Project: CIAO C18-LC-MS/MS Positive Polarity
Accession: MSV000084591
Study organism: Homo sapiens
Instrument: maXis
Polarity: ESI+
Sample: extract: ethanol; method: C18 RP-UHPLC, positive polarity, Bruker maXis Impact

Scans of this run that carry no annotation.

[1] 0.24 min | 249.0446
[82.9967, 108] [101.0067, 378] [103.0051, 79] [111.0028, 76]
[113.0067, 176] [119.0180, 219] [129.0022, 1000] [130.0032, 95]
[131.0010, 85] [131.0172, 114] [143.0178, 715] [144.0203, 95]
[145.0163, 80] [147.0127, 502] [155.0174, 153] [159.0127, 83]
[161.0280, 341] [173.0279, 104]

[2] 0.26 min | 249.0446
[82.9970, 160] [101.0070, 617] [111.0035, 91] [113.0058, 204]
[119.0181, 429] [129.0019, 1000] [130.0033, 124] [131.0169, 200]
[143.0175, 814] [144.0197, 141] [145.0150, 89] [147.0121, 573]
[155.0178, 145] [161.0276, 375] [173.0297, 125] [186.1117, 171]
[189.0240, 86] [232.1175, 102]

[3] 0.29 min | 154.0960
[68.0484, 31] [82.0389, 41] [83.0223, 38] [95.0584, 1000]
[96.0416, 36] [96.0615, 41] [107.0483, 50] [107.0840, 30]
[108.0186, 41] [108.0430, 38] [109.0514, 45] [110.0343, 365]
[110.0603, 42] [112.0847, 95] [113.9634, 34] [135.0315, 65]
[136.0125, 237] [152.0519, 42]

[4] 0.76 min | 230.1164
[93.0695, 43] [97.0639, 120] [119.0837, 55] [172.0795, 46]
[200.0721, 331] [215.0931, 1000] [216.0956, 116] [230.1174, 724]

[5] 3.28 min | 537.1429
[167.0797, 41] [187.0056, 130] [205.0160, 769] [206.0199, 99]
[223.0268, 1000] [224.0321, 129] [241.0376, 828] [242.0404, 74]
[259.0495, 97] [267.1187, 43] [295.1140, 61] [295.1489, 39]
[321.0670, 58] [353.0668, 42] [371.0792, 478] [372.0834, 63]
[377.1507, 39] [389.0903, 141]

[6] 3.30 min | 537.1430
[187.0051, 82] [205.0165, 874] [206.0202, 87] [209.0809, 31]
[223.0261, 1000] [224.0292, 72] [241.0369, 716] [242.0401, 98]
[259.0477, 134] [267.1195, 68] [295.1153, 112] [295.1490, 84]
[321.0682, 51] [357.0927, 36] [371.0809, 491] [372.0840, 91]
[389.0900, 242] [390.0978, 55]

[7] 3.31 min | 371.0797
[187.0065, 459] [188.0102, 43] [189.1032, 40] [191.0293, 41]
[205.0164, 1000] [206.0203, 113] [208.0604, 43] [209.0386, 51]
[209.0766, 61] [211.0899, 52] [220.1142, 73] [223.0274, 831]
[224.0340, 81] [241.0389, 523] [242.0371, 41] [243.0933, 41]
[285.1165, 40] [321.0711, 115]

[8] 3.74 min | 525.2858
[157.0184, 69] [181.0814, 79] [209.0774, 157] [229.1548, 73]
[248.1278, 135] [253.1392, 68] [261.0602, 65] [265.1061, 76]
[265.1493, 124] [267.1193, 174] [268.1257, 69] [279.1184, 170]
[281.0968, 84] [281.1315, 113] [283.1100, 86] [293.1430, 66]
[295.1484, 95] [525.2876, 1000]

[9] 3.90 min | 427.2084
[120.0806, 42] [123.0400, 41] [137.0572, 47] [139.0584, 75]
[179.1050, 35] [197.1264, 31] [209.0776, 111] [213.0405, 33]
[223.0926, 53] [243.0838, 29] [253.1378, 30] [267.1191, 110]
[268.1215, 28] [303.1310, 1000] [304.1357, 270] [305.1377, 44]
[425.2108, 30] [427.2031, 83]

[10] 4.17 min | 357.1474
[101.0579, 104] [111.0439, 136] [111.0782, 116] [123.0779, 104]
[139.0392, 76] [153.0231, 100] [181.0838, 93] [183.0646, 81]
[193.0798, 71] [209.0797, 86] [209.1104, 109] [223.0887, 76]
[225.1012, 88] [226.1032, 75] [253.0972, 1000] [254.1010, 129]
[271.1065, 407] [283.1156, 75]

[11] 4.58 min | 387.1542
[95.0847, 45] [109.0644, 53] [112.9904, 31] [123.0408, 92]
[181.0815, 30] [183.0609, 65] [223.0865, 72] [224.0879, 33]
[225.1019, 121] [226.1053, 45] [251.0818, 207] [252.0834, 35]
[255.1188, 72] [257.1269, 234] [258.1289, 34] [269.0984, 29]
[301.1175, 1000] [302.1201, 112]

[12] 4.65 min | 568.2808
[86.0956, 316] [123.0416, 127] [123.0785, 171] [137.0558, 141]
[181.0834, 116] [209.0758, 106] [266.1894, 1000] [267.0777, 241]
[267.1179, 120] [267.1932, 210] [285.0826, 179] [293.1381, 104]
[295.1144, 167] [295.1532, 214] [323.1431, 139] [343.1658, 140]
[410.3121, 112] [565.3685, 108]

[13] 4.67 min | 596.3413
[271.1440, 15] [285.1593, 19] [325.1541, 11] [343.1647, 432]
[344.1716, 1000] [345.1742, 302] [346.1772, 42] [468.2485, 172]
[469.2545, 174] [470.2594, 62] [471.2623, 11] [593.3317, 290]
[594.3358, 171]

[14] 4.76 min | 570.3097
[161.1315, 209] [255.2095, 289] [353.1776, 491] [354.1801, 113]
[365.2835, 136] [394.3101, 312] [412.3201, 1000] [413.3237, 312]
[430.3312, 414] [431.3340, 120] [454.3305, 173] [463.2499, 292]
[472.3405, 195] [492.2772, 219] [510.2878, 992] [511.2910, 307]
[512.2885, 109] [570.3086, 687]

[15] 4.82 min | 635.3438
[343.1656, 97] [344.1729, 120] [357.1452, 111] [387.1915, 1000]
[388.1956, 179] [406.2101, 102] [421.2363, 143] [464.2169, 499]
[465.2230, 622] [466.2321, 757] [467.2372, 332] [468.2480, 380]
[510.2594, 230] [511.2641, 128] [589.3003, 368] [590.3072, 114]
[591.3140, 174] [593.3344, 156]

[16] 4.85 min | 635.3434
[348.2079, 49] [357.1442, 60] [358.1478, 47] [387.1912, 1000]
[388.1939, 231] [389.1973, 48] [421.2371, 58] [464.2166, 280]
[465.2231, 298] [466.2315, 213] [467.2370, 63] [468.2474, 55]
[510.2592, 170] [511.2645, 124] [512.2723, 45] [589.3013, 161]
[590.3032, 66] [591.3170, 47]

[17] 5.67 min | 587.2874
[123.0402, 75] [123.0782, 34] [137.0554, 52] [181.0840, 90]
[193.0808, 32] [195.0979, 34] [197.0777, 82] [209.0783, 59]
[211.0932, 35] [223.0927, 36] [255.1185, 50] [297.1259, 33]
[299.1381, 1000] [300.1440, 166] [301.1460, 62] [558.0165, 70]
[585.2791, 42] [587.2849, 721]

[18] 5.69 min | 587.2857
[123.0417, 68] [123.0795, 49] [177.0871, 44] [181.0838, 58]
[195.0982, 58] [197.0784, 71] [207.1000, 48] [209.0758, 61]
[251.1214, 45] [255.1175, 45] [267.1180, 72] [281.1331, 63]
[297.1295, 48] [299.1380, 1000] [300.1416, 105] [301.1575, 44]
[558.0171, 97] [587.2858, 703]

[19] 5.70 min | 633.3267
[123.0413, 124] [123.0789, 88] [181.0827, 139] [197.0762, 93]
[223.0937, 101] [237.1079, 100] [255.1197, 102] [299.1374, 739]
[300.1429, 159] [301.1502, 88] [329.1542, 88] [452.2177, 72]
[480.2133, 182] [508.2433, 697] [509.2469, 254] [510.2464, 77]
[587.2854, 1000] [588.2893, 437]

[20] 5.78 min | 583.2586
[123.0423, 124] [123.0789, 80] [137.0568, 62] [195.0988, 65]
[197.0753, 66] [209.0805, 114] [223.0917, 80] [253.1025, 75]
[267.1152, 88] [269.1273, 108] [280.2058, 78] [297.1220, 1000]
[298.1241, 138] [299.1398, 90] [309.1303, 67] [323.1463, 76]
[558.0153, 97] [583.2547, 656]

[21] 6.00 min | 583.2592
[123.0400, 186] [137.0579, 154] [197.0766, 163] [209.0773, 309]
[211.0929, 123] [251.1179, 289] [253.1386, 134] [255.1178, 160]
[267.1185, 176] [295.1138, 167] [311.1479, 159] [325.1630, 168]
[339.1410, 136] [343.1286, 502] [495.2052, 131] [558.0145, 244]
[568.2286, 208] [583.2556, 1000]

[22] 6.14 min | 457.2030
[121.0615, 93] [123.0401, 306] [123.0765, 87] [137.0541, 116]
[139.0745, 70] [179.0651, 124] [193.0793, 97] [195.0974, 71]
[197.0773, 102] [209.0775, 120] [235.1252, 81] [237.1069, 94]
[239.0902, 68] [251.1239, 81] [267.1191, 99] [413.2660, 1000]
[414.2686, 415] [415.2738, 91]

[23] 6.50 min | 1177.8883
[181.0864, 23] [195.1371, 21] [321.2596, 20] [339.2667, 57]
[353.1941, 19] [355.2643, 19] [357.2776, 1000] [358.2812, 221]
[359.2847, 26] [373.2708, 36] [375.2887, 116] [376.2927, 35]
[393.2976, 20] [622.0337, 23] [767.5734, 24] [785.5892, 124]
[786.6000, 69] [1175.6165, 31]

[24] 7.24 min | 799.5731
[123.0402, 39] [137.0567, 27] [209.0769, 19] [237.1084, 22]
[245.1522, 25] [319.2390, 18] [337.2499, 40] [353.2456, 19]
[355.2628, 1000] [356.2660, 255] [357.2682, 28] [373.2733, 119]
[374.2753, 27] [710.5204, 18] [727.5281, 43] [728.5320, 26]
[745.5434, 32] [746.5345, 19]

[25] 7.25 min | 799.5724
[123.0398, 30] [123.0802, 22] [137.0544, 28] [181.0826, 29]
[197.0773, 32] [209.0782, 31] [245.1512, 29] [267.1208, 24]
[337.2505, 45] [355.2628, 1000] [356.2668, 246] [357.2699, 44]
[373.2709, 103] [374.2758, 34] [709.5217, 28] [727.5326, 41]
[728.5327, 25] [745.5386, 28]

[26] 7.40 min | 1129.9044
[149.1315, 22] [163.1470, 22] [169.1213, 24] [177.1618, 18]
[191.1789, 24] [195.1371, 27] [209.1518, 27] [223.1687, 19]
[245.2245, 25] [249.1841, 29] [263.1996, 24] [323.2726, 45]
[341.2841, 133] [342.2868, 39] [359.2936, 1000] [360.2970, 253]
[361.2997, 45] [699.5705, 18]

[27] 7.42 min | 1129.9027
[149.1317, 32] [151.1109, 27] [169.1217, 33] [195.1364, 25]
[209.1518, 22] [235.1702, 22] [237.1869, 21] [245.2240, 29]
[249.1843, 28] [263.1971, 24] [323.2726, 33] [341.2829, 124]
[342.2846, 31] [359.2939, 1000] [360.2974, 269] [361.3026, 24]
[622.0304, 25] [699.5714, 21]

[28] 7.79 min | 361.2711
[95.0838, 45] [97.0632, 141] [105.0690, 61] [107.0849, 45]
[123.0788, 118] [123.1155, 44] [125.0588, 78] [135.1159, 58]
[137.0925, 54] [139.0707, 50] [163.0756, 48] [169.0877, 53]
[173.1306, 72] [255.1177, 52] [303.1660, 47] [361.2702, 1000]

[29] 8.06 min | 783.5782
[97.0634, 251] [123.0404, 542] [137.0559, 270] [179.1038, 171]
[181.0819, 240] [195.0969, 241] [197.0771, 176] [209.0782, 182]
[223.0932, 226] [237.1083, 200] [253.1024, 176] [255.1181, 260]
[265.1015, 173] [355.2638, 1000] [356.2654, 227] [357.2767, 653]
[358.2792, 225] [411.1974, 175]

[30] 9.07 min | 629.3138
[123.0401, 648] [123.0794, 404] [137.0555, 385] [181.0819, 769]
[197.0769, 527] [209.0764, 489] [237.1089, 306] [251.1244, 359]
[253.1042, 353] [255.1206, 426] [267.1188, 264] [295.1520, 377]
[311.1466, 307] [313.1606, 268] [325.1616, 271] [327.1397, 289]
[329.1575, 1000] [341.1569, 467]
